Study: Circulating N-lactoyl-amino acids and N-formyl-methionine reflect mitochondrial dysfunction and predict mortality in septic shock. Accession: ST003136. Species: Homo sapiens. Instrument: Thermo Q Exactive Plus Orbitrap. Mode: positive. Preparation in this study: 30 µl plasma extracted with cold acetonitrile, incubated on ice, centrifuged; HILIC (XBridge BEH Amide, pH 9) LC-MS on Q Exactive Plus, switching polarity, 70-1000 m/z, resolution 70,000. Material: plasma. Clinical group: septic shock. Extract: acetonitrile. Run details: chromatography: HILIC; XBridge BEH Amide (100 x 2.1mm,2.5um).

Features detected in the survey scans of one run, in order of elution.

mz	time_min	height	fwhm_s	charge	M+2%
157.097	4.85	8.5e4	5	-	-
101.071	4.85	7.0e4	9	-	-
118.083	4.87	1.1e6	5	1	-
116.093	4.87	1.0e6	7	-	-
110.060	4.87	1.0e6	6	-	-
129.066	4.87	9.9e5	6	-	-
147.076	4.87	7.7e5	6	-	-
188.103	4.87	7.7e5	7	-	-
119.084	4.87	7.7e5	6	-	-
497.081	4.87	7.5e5	5	-	-
373.161	4.87	5.1e5	7	1	-
372.140	4.87	4.0e5	5	-	-
74.024	4.87	3.8e5	6	-	-
159.113	4.87	2.8e5	7	-	-
622.096	4.87	1.8e5	5	-	-
155.082	4.87	1.8e5	6	-	-
190.107	4.87	1.5e5	9	-	-
73.078	4.87	1.5e5	5	-	-
90.091	4.87	1.4e5	19	-	-
187.108	4.87	1.3e5	8	-	-
194.103	4.87	9.3e4	8	-	-
478.197	4.87	9.0e4	5	-	-
222.097	4.87	9.0e4	9	-	-
170.092	4.87	8.8e4	9	-	-
245.150	4.87	8.0e4	8	-	-
73.028	4.87	7.3e4	6	-	-
453.117	4.89	1.3e6	5	1	-
212.103	4.89	4.5e5	5	-	-
725.129	4.89	3.2e5	5	-	-
601.265	4.89	2.2e5	5	-	-
307.096	4.89	2.1e5	6	-	-
115.062	4.89	2.0e5	8	-	-
162.050	4.89	2.0e5	8	-	-
98.035	4.89	1.9e5	9	-	-
894.940	4.89	1.9e5	7	-	-
600.113	4.89	1.7e5	6	-	-
211.144	4.89	1.6e5	5	-	-
747.110	4.89	1.4e5	6	-	-
872.125	4.89	1.4e5	5	-	-
295.152	4.89	1.1e5	7	-	-
337.142	4.89	1.0e5	8	-	-
96.081	4.89	7.8e4	6	-	-
186.076	4.89	7.5e4	5	-	-
191.139	4.89	6.1e4	7	-	-
113.071	4.89	5.2e4	7	-	-
243.101	4.91	1.2e6	6	-	-
262.165	4.91	9.9e5	5	-	-
523.048	4.91	9.1e5	6	-	-
398.033	4.91	8.4e5	6	-	-
773.077	4.91	7.8e5	5	1	-
130.050	4.91	7.7e5	6	-	-
158.081	4.91	5.8e5	5	-	-
108.011	4.91	5.5e5	6	-	-
167.049	4.91	5.2e5	7	-	-
104.082	4.91	4.9e5	6	-	-
228.098	4.91	3.9e5	6	-	-
493.130	4.91	3.7e5	5	-	-
273.018	4.91	3.3e5	6	-	-
143.049	4.91	3.1e5	6	-	-
127.021	4.91	3.1e5	6	-	-
477.213	4.91	2.5e5	12	1	-
372.238	4.91	2.0e5	6	-	-
120.102	4.91	1.7e5	6	-	-
127.019	4.91	1.6e5	6	-	-
376.051	4.91	1.5e5	5	-	-
99.067	4.91	1.4e5	6	-	-
176.092	4.91	1.3e5	5	-	-
525.044	4.91	1.3e5	5	-	-
125.071	4.91	1.1e5	14	-	-
103.050	4.91	8.9e4	8	-	-
187.072	4.91	7.7e4	5	-	-
254.139	4.91	7.3e4	5	-	-
251.037	4.92	8.8e5	6	-	-
316.137	4.92	4.1e5	7	-	-
294.155	4.92	3.2e5	6	-	-
114.055	4.92	3.1e5	6	-	-
381.106	4.92	2.7e5	5	-	-
795.059	4.92	2.6e5	5	-	-
293.136	4.92	1.7e5	4	-	-
163.978	4.92	1.4e5	5	-	-
90.055	4.92	4.4e4	11	-	-
420.015	4.94	3.4e5	6	-	-
431.166	4.94	8.6e4	8	-	-
102.091	4.96	5.1e5	7	-	-
205.723	4.96	5.1e5	6	-	-
196.023	4.96	5.1e5	8	-	-
321.202	4.96	4.9e5	6	-	-
180.102	4.96	2.9e5	8	-	-
347.217	4.96	2.4e5	6	-	-
185.960	4.96	2.2e5	9	-	-
208.140	4.96	2.0e5	6	-	-
220.004	4.96	1.9e5	7	-	-
350.049	4.96	1.8e5	7	-	-
197.129	4.96	1.6e5	5	-	-
229.124	4.98	5.4e5	8	-	-
242.079	4.98	5.1e5	5	-	-
202.541	4.98	5.1e5	7	-	-
100.112	4.98	4.5e5	8	-	-
316.983	4.98	4.2e5	7	-	-
199.001	4.98	2.2e5	49	-	-
